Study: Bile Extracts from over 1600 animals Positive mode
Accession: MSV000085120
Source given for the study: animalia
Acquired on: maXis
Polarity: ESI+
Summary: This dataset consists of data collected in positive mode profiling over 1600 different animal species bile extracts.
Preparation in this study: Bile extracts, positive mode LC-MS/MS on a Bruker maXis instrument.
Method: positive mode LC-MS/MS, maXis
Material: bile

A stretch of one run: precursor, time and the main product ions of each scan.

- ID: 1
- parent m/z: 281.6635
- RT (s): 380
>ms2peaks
104.102 <42>
149.023 <1000>
150.029 <168>
151.029 <26>
154.942 <24>
167.028 <38>
184.073 <89>
190.962 <106>
228.979 <33>
240.104 <47>

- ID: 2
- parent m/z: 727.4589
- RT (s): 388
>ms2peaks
146.984 <10>
184.073 <345>
185.078 <10>
421.230 <10>
542.453 <16>
542.497 <24>
543.494 <18>
666.478 <19>
667.482 <12>
727.458 <1000>

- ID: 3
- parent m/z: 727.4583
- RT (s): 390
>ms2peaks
146.979 <12>
184.021 <18>
184.073 <530>
185.076 <33>
421.230 <26>
487.274 <12>
542.490 <43>
543.491 <16>
666.467 <21>
727.461 <1000>

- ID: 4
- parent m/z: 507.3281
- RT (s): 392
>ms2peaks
104.107 <88>
124.995 <21>
137.046 <20>
184.073 <144>
232.092 <12>
243.120 <12>
367.318 <42>
368.321 <11>
421.215 <14>
507.328 <1000>

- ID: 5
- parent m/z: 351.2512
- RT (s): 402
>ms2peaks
124.999 <141>
149.018 <70>
161.100 <51>
184.033 <60>
184.073 <1000>
185.078 <70>
236.226 <54>
264.265 <398>
265.275 <94>
293.277 <52>

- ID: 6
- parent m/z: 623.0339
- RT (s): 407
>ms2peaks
283.019 <136>
331.956 <140>
393.968 <207>
413.974 <179>
455.988 <183>
475.990 <199>
477.992 <368>
540.002 <1000>
558.015 <302>
623.031 <714>

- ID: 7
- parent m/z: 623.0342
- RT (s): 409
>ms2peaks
331.953 <114>
393.972 <226>
413.975 <179>
455.984 <176>
475.999 <215>
477.987 <432>
540.005 <1000>
541.004 <125>
558.014 <245>
623.034 <955>

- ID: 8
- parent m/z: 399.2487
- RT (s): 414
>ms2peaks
98.985 <724>
124.994 <337>
184.071 <1000>
199.067 <807>
256.004 <355>
311.293 <867>
317.177 <380>
331.221 <376>
335.194 <527>
337.205 <401>

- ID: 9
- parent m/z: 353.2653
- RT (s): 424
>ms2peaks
125.003 <107>
174.991 <83>
184.072 <1000>
185.077 <167>
205.008 <69>
236.228 <146>
264.227 <60>
264.260 <340>
265.271 <88>
329.202 <68>

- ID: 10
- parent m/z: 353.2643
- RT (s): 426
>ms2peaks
125.000 <109>
184.073 <914>
189.011 <98>
236.234 <104>
264.246 <130>
264.273 <434>
313.206 <124>
331.192 <97>
331.219 <151>
353.264 <1000>

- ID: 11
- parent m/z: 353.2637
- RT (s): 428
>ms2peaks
167.025 <102>
184.005 <69>
184.071 <831>
236.238 <62>
264.270 <219>
313.202 <66>
331.204 <110>
332.216 <90>
351.211 <63>
353.265 <1000>

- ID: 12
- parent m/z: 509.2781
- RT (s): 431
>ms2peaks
104.103 <59>
107.088 <31>
125.002 <36>
157.102 <32>
184.075 <194>
367.195 <57>
373.205 <110>
453.209 <166>
454.212 <70>
509.277 <1000>

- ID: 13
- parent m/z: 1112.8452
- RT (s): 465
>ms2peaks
146.980 <238>
184.073 <145>
571.468 <146>
695.464 <287>
696.470 <116>
754.536 <1000>
755.535 <425>
756.534 <110>
780.552 <232>
781.554 <133>

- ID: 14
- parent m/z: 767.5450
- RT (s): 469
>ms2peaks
146.982 <145>
184.072 <1000>
185.077 <65>
196.074 <48>
597.485 <83>
695.460 <47>
721.480 <109>
722.477 <48>
754.536 <103>
758.570 <113>

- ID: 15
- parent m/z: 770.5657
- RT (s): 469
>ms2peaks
146.981 <155>
184.072 <1000>
185.075 <73>
196.071 <63>
597.487 <72>
721.478 <91>
754.541 <70>
758.568 <90>
759.560 <42>
770.573 <46>

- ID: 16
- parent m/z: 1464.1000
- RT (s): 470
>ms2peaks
184.072 <1000>
706.535 <283>
707.541 <105>
732.486 <126>
732.550 <476>
733.555 <190>
758.571 <295>
780.549 <208>
781.543 <107>
1464.108 <272>

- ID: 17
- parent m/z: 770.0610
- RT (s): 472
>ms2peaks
146.981 <147>
184.072 <1000>
185.076 <78>
196.071 <55>
597.483 <79>
695.460 <39>
721.476 <62>
754.537 <56>
758.569 <85>
759.577 <47>

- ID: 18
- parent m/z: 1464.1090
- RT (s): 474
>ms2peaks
184.073 <1000>
706.545 <171>
732.547 <417>
733.558 <230>
754.537 <76>
758.568 <193>
759.565 <79>
780.546 <167>
781.560 <101>
1464.121 <235>

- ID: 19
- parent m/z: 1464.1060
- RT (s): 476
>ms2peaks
184.073 <1000>
706.539 <127>
731.601 <91>
732.550 <462>
733.554 <244>
754.539 <79>
758.561 <199>
759.565 <143>
780.555 <186>
781.557 <117>

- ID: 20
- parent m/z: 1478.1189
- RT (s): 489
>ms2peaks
184.073 <1000>
720.554 <636>
721.558 <224>
742.537 <86>
758.566 <587>
759.567 <338>
760.572 <110>
780.542 <156>
781.555 <96>
1478.128 <411>

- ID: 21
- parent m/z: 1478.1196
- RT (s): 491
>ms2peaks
184.073 <1000>
185.074 <124>
720.551 <500>
721.484 <90>
721.552 <184>
758.567 <517>
759.577 <183>
760.581 <82>
780.552 <133>
1478.134 <335>

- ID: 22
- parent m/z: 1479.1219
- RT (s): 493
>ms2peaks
184.073 <1000>
720.555 <324>
721.558 <188>
722.554 <74>
746.569 <88>
758.568 <349>
759.570 <242>
780.538 <100>
781.557 <82>
1479.127 <244>

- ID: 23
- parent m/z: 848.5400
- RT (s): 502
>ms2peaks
146.982 <1000>
184.072 <354>
575.498 <198>
597.480 <547>
598.480 <251>
721.474 <530>
722.478 <225>
780.544 <933>
781.554 <614>
782.539 <160>

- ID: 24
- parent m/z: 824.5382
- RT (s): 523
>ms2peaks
146.981 <741>
184.071 <236>
551.512 <186>
552.497 <103>
573.487 <466>
574.490 <210>
697.479 <514>
698.482 <198>
756.549 <1000>
757.553 <372>

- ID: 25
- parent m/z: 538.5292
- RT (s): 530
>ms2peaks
238.254 <10>
264.258 <16>
265.260 <11>
342.317 <10>
343.314 <11>
363.801 <8>
519.502 <9>
536.514 <13>
538.531 <1000>

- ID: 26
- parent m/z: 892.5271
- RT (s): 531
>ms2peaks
146.981 <902>
184.080 <155>
551.493 <220>
573.484 <382>
574.481 <163>
697.483 <458>
698.482 <280>
756.554 <1000>
757.555 <481>
758.570 <217>

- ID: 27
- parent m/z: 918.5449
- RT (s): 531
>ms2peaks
146.981 <456>
577.513 <143>
599.493 <419>
600.497 <144>
723.498 <261>
724.492 <223>
780.547 <96>
782.567 <1000>
783.572 <365>
784.572 <118>

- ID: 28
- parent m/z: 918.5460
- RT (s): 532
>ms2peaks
146.981 <615>
577.527 <123>
599.488 <215>
600.505 <160>
723.488 <366>
724.496 <162>
782.446 <99>
782.562 <1000>
783.572 <451>
784.581 <115>

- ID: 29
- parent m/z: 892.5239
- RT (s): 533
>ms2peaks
146.980 <819>
551.501 <242>
573.476 <545>
574.488 <184>
697.484 <558>
698.465 <234>
756.451 <173>
756.544 <1000>
757.555 <568>
758.564 <189>

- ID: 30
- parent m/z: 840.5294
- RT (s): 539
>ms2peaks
146.981 <1000>
184.072 <760>
577.526 <243>
599.454 <162>
599.493 <392>
723.427 <169>
723.493 <469>
782.565 <695>
783.549 <393>
783.580 <340>

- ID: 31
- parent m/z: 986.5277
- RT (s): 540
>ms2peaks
146.981 <369>
599.506 <206>
600.494 <118>
723.499 <476>
724.469 <124>
724.507 <182>
756.552 <182>
782.568 <1000>
783.568 <720>
784.586 <215>

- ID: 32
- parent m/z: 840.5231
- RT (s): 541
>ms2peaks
146.983 <913>
184.073 <845>
577.516 <219>
599.498 <461>
600.511 <234>
723.501 <453>
724.491 <231>
782.562 <1000>
783.582 <443>
784.560 <137>

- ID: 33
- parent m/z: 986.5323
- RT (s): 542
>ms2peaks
146.981 <444>
184.067 <166>
599.455 <99>
599.501 <231>
723.501 <270>
724.506 <115>
782.566 <1000>
783.571 <530>
784.564 <110>
850.553 <92>

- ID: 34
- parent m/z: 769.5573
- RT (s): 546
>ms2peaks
146.981 <479>
184.072 <1000>
573.486 <107>
599.492 <182>
697.471 <154>
723.491 <260>
724.500 <105>
756.553 <387>
757.551 <179>
760.577 <133>

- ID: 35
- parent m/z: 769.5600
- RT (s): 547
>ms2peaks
146.982 <594>
184.073 <1000>
573.490 <131>
599.491 <167>
697.473 <156>
723.493 <219>
724.494 <123>
756.549 <374>
757.553 <176>
760.580 <103>

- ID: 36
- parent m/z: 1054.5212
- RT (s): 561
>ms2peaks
146.984 <288>
599.496 <184>
697.478 <98>
723.485 <296>
724.501 <161>
756.544 <277>
782.564 <1000>
783.563 <568>
784.577 <215>
850.569 <89>

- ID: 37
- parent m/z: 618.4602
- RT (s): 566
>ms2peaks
142.936 <48>
164.922 <42>
455.990 <49>
477.996 <47>
540.009 <129>
558.024 <76>
560.495 <1000>
561.508 <363>
562.484 <62>
562.516 <77>

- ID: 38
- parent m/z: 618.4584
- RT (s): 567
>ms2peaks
164.919 <149>
456.001 <95>
475.993 <68>
540.016 <228>
558.033 <112>
560.376 <92>
560.505 <1000>
561.506 <398>
562.479 <131>
615.537 <85>

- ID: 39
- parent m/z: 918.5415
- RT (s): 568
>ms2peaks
146.980 <779>
226.953 <178>
421.225 <152>
577.517 <206>
599.505 <508>
723.490 <552>
724.494 <235>
782.565 <1000>
783.569 <693>
784.576 <168>

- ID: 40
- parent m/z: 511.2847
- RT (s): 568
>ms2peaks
142.939 <1000>
160.957 <54>
256.197 <49>
256.260 <48>
465.142 <48>
509.371 <47>

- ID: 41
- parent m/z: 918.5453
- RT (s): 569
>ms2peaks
146.982 <639>
577.535 <119>
599.506 <408>
600.509 <94>
723.495 <356>
724.503 <182>
782.467 <116>
782.568 <1000>
783.561 <551>
784.571 <122>

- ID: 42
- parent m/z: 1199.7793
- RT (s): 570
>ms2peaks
573.513 <10>
723.518 <12>
729.286 <12>
730.299 <11>
756.550 <20>
782.572 <27>
783.544 <15>
1197.594 <13>
1197.757 <103>
1199.779 <1000>

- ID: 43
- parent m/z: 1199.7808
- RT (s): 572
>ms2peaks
723.492 <35>
756.541 <43>
782.488 <26>
782.542 <26>
782.584 <51>
783.516 <20>
783.563 <61>
921.593 <18>
1197.752 <43>
1199.779 <1000>

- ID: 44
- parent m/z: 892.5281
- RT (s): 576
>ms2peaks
146.954 <116>
146.982 <769>
216.923 <129>
226.947 <168>
551.506 <181>
573.487 <348>
697.480 <365>
698.465 <113>
756.551 <1000>
757.542 <325>

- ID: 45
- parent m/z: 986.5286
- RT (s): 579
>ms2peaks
146.980 <486>
226.952 <123>
421.229 <416>
577.516 <145>
599.501 <308>
723.500 <393>
724.490 <211>
782.568 <1000>
783.574 <698>
784.582 <172>

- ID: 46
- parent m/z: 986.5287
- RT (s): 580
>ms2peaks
146.977 <216>
226.951 <232>
421.228 <566>
599.492 <262>
723.493 <318>
724.492 <163>
782.395 <113>
782.566 <1000>
783.566 <517>
784.565 <170>

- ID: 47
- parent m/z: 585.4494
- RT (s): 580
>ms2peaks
107.963 <40>
158.103 <45>
200.946 <39>
323.191 <41>
421.219 <78>
459.248 <42>
543.371 <49>
583.437 <73>
585.443 <1000>

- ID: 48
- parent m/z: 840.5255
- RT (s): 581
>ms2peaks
146.982 <1000>
226.947 <182>
574.505 <178>
577.516 <371>
599.496 <618>
600.500 <260>
723.483 <831>
756.540 <209>
782.573 <740>
783.570 <451>

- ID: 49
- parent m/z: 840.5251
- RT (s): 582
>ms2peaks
146.980 <1000>
226.953 <199>
577.517 <129>
599.501 <529>
723.490 <406>
724.497 <291>
782.565 <916>
783.496 <175>
783.546 <233>
784.580 <131>

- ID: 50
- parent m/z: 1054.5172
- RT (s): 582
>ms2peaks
146.978 <164>
226.953 <137>
577.524 <93>
599.500 <180>
723.494 <206>
756.545 <142>
782.566 <1000>
783.570 <452>
784.546 <129>
784.587 <88>

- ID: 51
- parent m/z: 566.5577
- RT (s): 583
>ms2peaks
158.964 <42>
164.923 <55>
226.950 <232>
264.270 <73>
266.292 <39>
365.138 <53>
548.532 <29>
564.505 <46>
564.550 <137>
566.562 <1000>

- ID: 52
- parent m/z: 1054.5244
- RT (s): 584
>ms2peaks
146.982 <216>
599.488 <159>
723.455 <193>
723.501 <212>
756.557 <253>
782.562 <1000>
783.547 <359>
783.573 <351>
784.536 <117>
784.568 <143>

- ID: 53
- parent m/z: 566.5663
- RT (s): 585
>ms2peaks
135.007 <59>
158.965 <200>
175.039 <28>
200.949 <25>
226.951 <256>
264.275 <47>
317.174 <24>
563.421 <28>
564.557 <134>
566.568 <1000>

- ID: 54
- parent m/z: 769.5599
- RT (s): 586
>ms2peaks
146.961 <239>
146.980 <716>
184.071 <1000>
226.949 <434>
599.519 <201>
697.487 <211>
723.490 <203>
723.506 <231>
756.560 <517>
757.563 <263>

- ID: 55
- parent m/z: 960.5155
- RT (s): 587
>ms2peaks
146.981 <361>
421.233 <1000>
422.235 <342>
559.518 <405>
573.489 <153>
697.480 <204>
698.484 <210>
756.552 <891>
757.563 <430>
782.571 <162>

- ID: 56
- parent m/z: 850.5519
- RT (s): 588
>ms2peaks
146.981 <1000>
164.995 <83>
577.518 <286>
599.499 <467>
600.508 <194>
723.490 <665>
724.494 <230>
782.563 <988>
783.568 <481>
784.578 <157>

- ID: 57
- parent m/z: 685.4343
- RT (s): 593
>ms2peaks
685.435 <1000>

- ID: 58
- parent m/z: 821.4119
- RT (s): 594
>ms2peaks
146.982 <324>
421.230 <198>
422.227 <71>
573.491 <165>
685.430 <1000>
686.433 <378>
687.440 <151>
697.484 <206>
756.553 <326>
757.566 <81>

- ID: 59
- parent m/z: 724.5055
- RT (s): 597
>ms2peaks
542.486 <17>
588.529 <461>
589.534 <170>
590.542 <36>
685.433 <1000>
686.294 <16>
686.436 <307>
687.438 <47>

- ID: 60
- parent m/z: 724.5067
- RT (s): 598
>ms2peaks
588.384 <12>
588.529 <563>
589.397 <14>
589.535 <246>
590.547 <46>
685.433 <1000>
686.235 <11>
686.435 <315>
687.441 <55>
703.434 <11>

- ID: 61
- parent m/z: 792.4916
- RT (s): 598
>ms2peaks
146.983 <96>
158.966 <1000>
184.075 <56>
185.079 <56>
226.952 <540>
227.950 <67>
588.413 <68>
588.533 <199>
589.532 <221>
590.532 <61>

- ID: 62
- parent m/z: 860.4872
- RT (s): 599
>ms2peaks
146.980 <30>
158.964 <413>
198.130 <52>
199.121 <53>
226.951 <1000>
294.936 <71>
588.528 <126>
589.537 <70>
590.529 <21>
756.549 <22>

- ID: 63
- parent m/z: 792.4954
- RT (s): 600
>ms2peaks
146.981 <164>
158.964 <1000>
184.056 <57>
184.077 <101>
225.108 <52>
226.948 <436>
350.233 <50>
588.537 <268>
589.533 <99>
666.477 <69>

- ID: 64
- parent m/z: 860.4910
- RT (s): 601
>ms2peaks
146.981 <67>
158.964 <295>
159.968 <56>
198.128 <97>
199.129 <60>
226.951 <1000>
227.956 <70>
294.939 <64>
588.530 <214>
589.532 <86>

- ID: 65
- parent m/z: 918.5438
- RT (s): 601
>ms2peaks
146.982 <498>
216.921 <127>
226.950 <158>
577.513 <135>
599.501 <306>
600.499 <125>
723.489 <370>
724.502 <244>
782.563 <1000>
783.573 <475>

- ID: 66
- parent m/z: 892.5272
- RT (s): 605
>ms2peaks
146.982 <987>
226.940 <277>
551.482 <227>
573.462 <214>
573.488 <302>
697.484 <435>
698.474 <271>
756.552 <1000>
757.562 <651>
758.569 <182>

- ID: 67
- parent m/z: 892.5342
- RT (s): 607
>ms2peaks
146.983 <549>
226.951 <162>
551.497 <130>
573.485 <351>
574.490 <134>
697.483 <435>
698.471 <146>
756.547 <1000>
757.554 <374>
758.568 <150>

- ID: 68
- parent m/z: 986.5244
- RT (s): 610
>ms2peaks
146.981 <420>
421.231 <334>
422.234 <108>
599.496 <157>
600.491 <92>
723.491 <309>
724.480 <145>
782.563 <1000>
783.573 <490>
784.583 <165>

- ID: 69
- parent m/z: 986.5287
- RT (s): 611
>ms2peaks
146.981 <294>
226.941 <107>
421.230 <295>
577.519 <122>
599.504 <281>
723.496 <345>
724.506 <153>
782.568 <1000>
783.573 <505>
784.574 <133>

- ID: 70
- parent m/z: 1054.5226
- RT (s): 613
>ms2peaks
146.984 <113>
599.501 <142>
600.505 <84>
723.486 <208>
724.499 <107>
756.554 <77>
782.450 <116>
782.562 <1000>
783.570 <357>
784.578 <105>

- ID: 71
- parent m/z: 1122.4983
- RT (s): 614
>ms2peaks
146.974 <91>
723.489 <213>
724.505 <87>
756.548 <201>
757.560 <130>
782.571 <1000>
783.567 <529>
784.571 <200>
850.550 <181>
851.519 <74>

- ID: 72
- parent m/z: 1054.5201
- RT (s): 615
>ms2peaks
146.979 <196>
226.951 <124>
421.231 <98>
599.507 <114>
723.506 <213>
756.549 <133>
782.568 <1000>
783.489 <81>
783.572 <610>
784.565 <146>

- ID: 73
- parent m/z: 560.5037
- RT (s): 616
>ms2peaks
158.960 <83>
216.914 <99>
226.956 <111>
264.258 <80>
282.281 <164>
283.286 <71>
299.146 <73>
421.222 <79>
558.552 <79>
560.504 <1000>

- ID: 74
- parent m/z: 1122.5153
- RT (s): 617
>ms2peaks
146.979 <164>
226.952 <118>
723.496 <161>
756.557 <234>
757.558 <124>
782.440 <129>
782.565 <1000>
783.574 <504>
784.581 <114>
850.575 <205>

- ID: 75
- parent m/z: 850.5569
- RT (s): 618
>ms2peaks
146.982 <970>
577.529 <234>
578.523 <150>
599.498 <490>
600.506 <215>
723.494 <495>
724.502 <255>
782.567 <1000>
783.572 <530>
784.576 <147>

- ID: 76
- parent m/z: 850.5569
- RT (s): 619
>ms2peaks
146.983 <946>
577.518 <187>
578.518 <139>
599.501 <567>
600.509 <168>
723.496 <506>
724.497 <366>
782.572 <1000>
783.569 <468>
784.575 <135>

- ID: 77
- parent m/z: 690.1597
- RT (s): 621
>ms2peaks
167.052 <70>
216.915 <42>
226.953 <88>
227.038 <38>
240.089 <44>
359.025 <66>
360.021 <40>
361.024 <107>
362.031 <48>
690.156 <1000>

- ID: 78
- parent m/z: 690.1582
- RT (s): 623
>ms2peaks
216.923 <102>
225.037 <92>
226.951 <124>
227.039 <64>
240.095 <62>
359.030 <69>
361.028 <72>
421.217 <79>
686.422 <57>
690.153 <1000>

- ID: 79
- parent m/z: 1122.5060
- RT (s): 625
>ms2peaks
146.980 <119>
226.949 <102>
599.504 <141>
723.497 <186>
724.494 <130>
756.548 <211>
757.555 <166>
782.567 <1000>
783.563 <408>
850.547 <133>

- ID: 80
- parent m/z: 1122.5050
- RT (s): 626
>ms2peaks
146.981 <135>
184.076 <86>
723.494 <118>
756.539 <161>
757.558 <99>
782.567 <1000>
783.469 <116>
783.555 <339>
783.590 <284>
850.555 <121>

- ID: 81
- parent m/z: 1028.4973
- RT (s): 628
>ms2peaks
146.981 <191>
226.949 <234>
697.477 <193>
698.469 <106>
756.412 <115>
756.544 <1000>
757.552 <576>
758.549 <109>
782.556 <166>
783.558 <111>

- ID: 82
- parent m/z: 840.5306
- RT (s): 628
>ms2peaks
146.983 <299>
158.958 <143>
184.067 <151>
226.950 <1000>
294.943 <163>
362.917 <194>
704.607 <190>
723.488 <210>
782.562 <254>
783.583 <145>

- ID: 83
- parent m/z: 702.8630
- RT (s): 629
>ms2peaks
125.005 <53>
158.964 <221>
184.069 <298>
216.924 <66>
226.951 <1000>
243.153 <39>
294.942 <113>
362.923 <133>
699.458 <37>
700.619 <44>

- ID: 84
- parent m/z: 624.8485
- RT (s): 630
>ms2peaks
158.962 <97>
216.919 <221>
226.949 <402>
294.942 <68>
421.235 <150>
539.976 <54>
558.022 <53>
621.422 <55>
622.030 <1000>
623.021 <142>

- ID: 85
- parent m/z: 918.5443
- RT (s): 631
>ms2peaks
146.982 <573>
577.520 <152>
578.519 <92>
599.502 <448>
600.499 <161>
723.491 <494>
724.505 <188>
782.571 <1000>
783.566 <345>
784.566 <125>

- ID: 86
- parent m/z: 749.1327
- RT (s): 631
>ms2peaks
134.999 <92>
158.960 <96>
184.073 <300>
200.950 <178>
216.921 <121>
226.960 <149>
270.976 <177>
678.606 <185>
747.577 <90>
749.131 <1000>

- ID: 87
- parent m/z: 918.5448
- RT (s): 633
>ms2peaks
146.982 <545>
577.516 <146>
599.502 <311>
600.502 <85>
723.496 <396>
724.491 <189>
782.469 <130>
782.569 <1000>
783.572 <406>
784.575 <173>

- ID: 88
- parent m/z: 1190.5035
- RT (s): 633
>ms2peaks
226.953 <134>
723.511 <132>
756.508 <65>
756.545 <125>
757.597 <83>
781.577 <76>
782.568 <1000>
783.573 <371>
784.588 <108>
850.558 <141>

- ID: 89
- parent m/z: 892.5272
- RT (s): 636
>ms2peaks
134.998 <132>
146.982 <953>
226.953 <377>
551.503 <193>
573.486 <387>
574.492 <153>
697.478 <399>
698.497 <268>
756.549 <1000>
757.559 <390>

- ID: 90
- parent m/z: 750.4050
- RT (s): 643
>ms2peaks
184.073 <67>
421.228 <89>
422.232 <56>
616.565 <163>
617.579 <75>
709.378 <1000>
710.384 <406>
711.375 <467>
712.352 <116>
712.382 <117>

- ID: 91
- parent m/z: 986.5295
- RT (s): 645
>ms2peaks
146.980 <339>
158.964 <104>
226.952 <524>
365.133 <135>
599.490 <221>
723.494 <413>
724.503 <198>
782.568 <1000>
783.569 <489>
784.563 <146>

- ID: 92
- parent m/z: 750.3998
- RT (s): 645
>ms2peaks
184.077 <69>
226.946 <111>
270.975 <105>
421.240 <74>
616.529 <89>
616.567 <186>
709.383 <1000>
710.383 <344>
711.375 <421>
712.381 <148>

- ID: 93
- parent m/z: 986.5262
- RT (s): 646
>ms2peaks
146.982 <312>
226.953 <232>
421.226 <77>
599.490 <266>
600.501 <98>
723.500 <203>
724.496 <133>
782.566 <1000>
783.555 <529>
784.564 <175>

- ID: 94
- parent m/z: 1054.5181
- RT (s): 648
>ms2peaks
146.981 <114>
226.951 <315>
599.507 <231>
600.488 <81>
723.487 <252>
724.498 <101>
756.550 <158>
782.567 <1000>
783.567 <596>
850.555 <91>

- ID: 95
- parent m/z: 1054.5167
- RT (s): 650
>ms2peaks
146.978 <194>
158.964 <83>
226.951 <309>
362.919 <100>
599.506 <152>
723.491 <269>
724.501 <103>
782.566 <1000>
783.497 <198>
783.581 <404>

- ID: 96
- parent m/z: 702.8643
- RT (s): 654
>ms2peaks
158.964 <259>
184.075 <168>
226.907 <81>
226.953 <1000>
227.947 <82>
294.915 <54>
294.939 <60>
362.921 <75>
365.148 <44>
421.224 <81>

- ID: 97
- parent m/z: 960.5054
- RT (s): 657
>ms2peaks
146.978 <467>
158.963 <213>
226.950 <1000>
294.938 <177>
573.485 <167>
697.469 <408>
698.480 <153>
756.553 <916>
757.561 <522>
758.569 <176>

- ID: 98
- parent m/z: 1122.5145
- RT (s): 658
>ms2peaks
146.982 <118>
226.948 <280>
421.224 <123>
723.472 <167>
756.550 <249>
782.462 <131>
782.564 <1000>
783.567 <616>
784.586 <182>
850.559 <122>

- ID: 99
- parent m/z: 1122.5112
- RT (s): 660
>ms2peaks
146.980 <139>
226.948 <333>
421.235 <98>
599.510 <119>
723.496 <162>
724.496 <91>
756.539 <211>
782.569 <1000>
783.572 <428>
850.546 <147>

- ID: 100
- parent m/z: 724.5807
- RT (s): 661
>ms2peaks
135.002 <130>
146.982 <103>
216.920 <96>
656.500 <228>
656.587 <1000>
657.593 <500>
658.604 <156>
660.583 <96>
685.428 <152>
686.450 <69>

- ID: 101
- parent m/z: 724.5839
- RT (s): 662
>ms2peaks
184.072 <94>
226.955 <69>
542.473 <84>
656.460 <87>
656.581 <1000>
657.519 <81>
657.601 <723>
658.603 <128>
685.437 <217>
686.451 <95>

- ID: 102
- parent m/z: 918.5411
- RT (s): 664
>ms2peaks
146.981 <709>
226.948 <203>
577.511 <140>
599.497 <438>
600.504 <235>
723.486 <448>
724.491 <256>
782.566 <1000>
783.569 <571>
784.571 <136>

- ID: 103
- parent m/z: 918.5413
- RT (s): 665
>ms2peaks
146.981 <538>
226.956 <103>
577.512 <110>
599.497 <399>
600.501 <203>
723.487 <473>
724.495 <239>
782.563 <1000>
783.566 <306>
784.566 <132>

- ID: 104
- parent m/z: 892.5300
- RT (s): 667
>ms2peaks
146.983 <948>
158.969 <178>
226.956 <351>
551.508 <198>
573.480 <400>
697.479 <416>
698.482 <203>
756.549 <1000>
757.548 <454>
758.554 <279>

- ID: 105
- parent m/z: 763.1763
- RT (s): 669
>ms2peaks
167.054 <41>
184.072 <1000>
185.077 <55>
226.953 <39>
239.095 <48>
299.056 <75>
300.057 <31>
301.058 <44>
421.232 <46>
763.179 <352>

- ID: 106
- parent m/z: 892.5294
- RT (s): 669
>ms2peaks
146.979 <667>
158.965 <132>
226.952 <582>
551.497 <212>
573.484 <220>
574.487 <165>
697.470 <366>
698.476 <164>
756.546 <1000>
757.552 <389>

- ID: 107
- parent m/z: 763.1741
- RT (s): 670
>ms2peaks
167.054 <36>
184.072 <1000>
185.073 <55>
239.092 <50>
299.061 <71>
300.065 <38>
301.058 <47>
359.028 <37>
421.234 <45>
763.174 <434>

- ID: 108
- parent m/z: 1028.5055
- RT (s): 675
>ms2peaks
146.983 <149>
226.948 <219>
362.915 <151>
421.235 <152>
430.912 <160>
573.476 <247>
697.482 <350>
756.557 <1000>
757.544 <429>
782.570 <278>

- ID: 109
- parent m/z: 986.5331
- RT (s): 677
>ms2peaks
146.981 <333>
226.955 <129>
599.499 <140>
723.495 <210>
724.490 <178>
756.551 <58>
780.573 <55>
782.568 <1000>
783.569 <574>
784.571 <85>

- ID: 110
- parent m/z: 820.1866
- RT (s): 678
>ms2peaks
146.981 <269>
167.054 <433>
226.948 <246>
239.095 <624>
299.064 <302>
355.068 <619>
356.070 <286>
421.225 <1000>
422.237 <315>
756.552 <473>

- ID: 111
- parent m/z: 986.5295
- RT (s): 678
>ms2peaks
146.980 <311>
226.959 <91>
599.506 <163>
600.510 <116>
723.492 <351>
724.484 <99>
782.452 <135>
782.568 <1000>
783.570 <527>
784.571 <154>

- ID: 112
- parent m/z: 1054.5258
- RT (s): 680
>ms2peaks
146.982 <152>
226.955 <92>
599.520 <73>
600.494 <81>
723.491 <236>
724.502 <107>
782.454 <74>
782.575 <1000>
783.577 <469>
784.576 <130>

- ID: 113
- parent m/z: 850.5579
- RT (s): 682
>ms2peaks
146.983 <780>
577.521 <296>
578.528 <91>
599.500 <476>
600.505 <162>
723.498 <520>
724.498 <269>
782.568 <1000>
783.579 <439>
784.582 <104>

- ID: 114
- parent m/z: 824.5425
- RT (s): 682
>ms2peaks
146.983 <1000>
226.954 <155>
551.508 <195>
552.513 <132>
573.488 <442>
574.495 <199>
697.460 <349>
698.484 <217>
756.555 <824>
757.563 <367>

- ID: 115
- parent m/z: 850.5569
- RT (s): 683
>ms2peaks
146.981 <887>
577.501 <221>
577.527 <267>
578.526 <166>
599.501 <624>
600.512 <181>
723.500 <472>
724.508 <257>
782.571 <1000>
783.576 <394>

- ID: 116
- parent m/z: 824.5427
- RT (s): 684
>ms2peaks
146.982 <1000>
226.952 <118>
551.503 <331>
573.485 <382>
574.496 <158>
697.483 <466>
698.478 <133>
756.558 <888>
757.567 <355>
758.543 <110>

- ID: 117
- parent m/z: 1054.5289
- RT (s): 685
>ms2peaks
146.981 <194>
226.945 <81>
599.496 <93>
723.497 <253>
756.554 <113>
782.562 <1000>
783.572 <424>
784.487 <84>
784.577 <141>
850.565 <107>

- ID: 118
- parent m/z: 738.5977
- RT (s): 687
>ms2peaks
184.074 <193>
185.077 <29>
186.080 <14>
421.231 <15>
670.611 <1000>
671.428 <13>
671.505 <38>
671.617 <421>
672.509 <13>
672.616 <103>
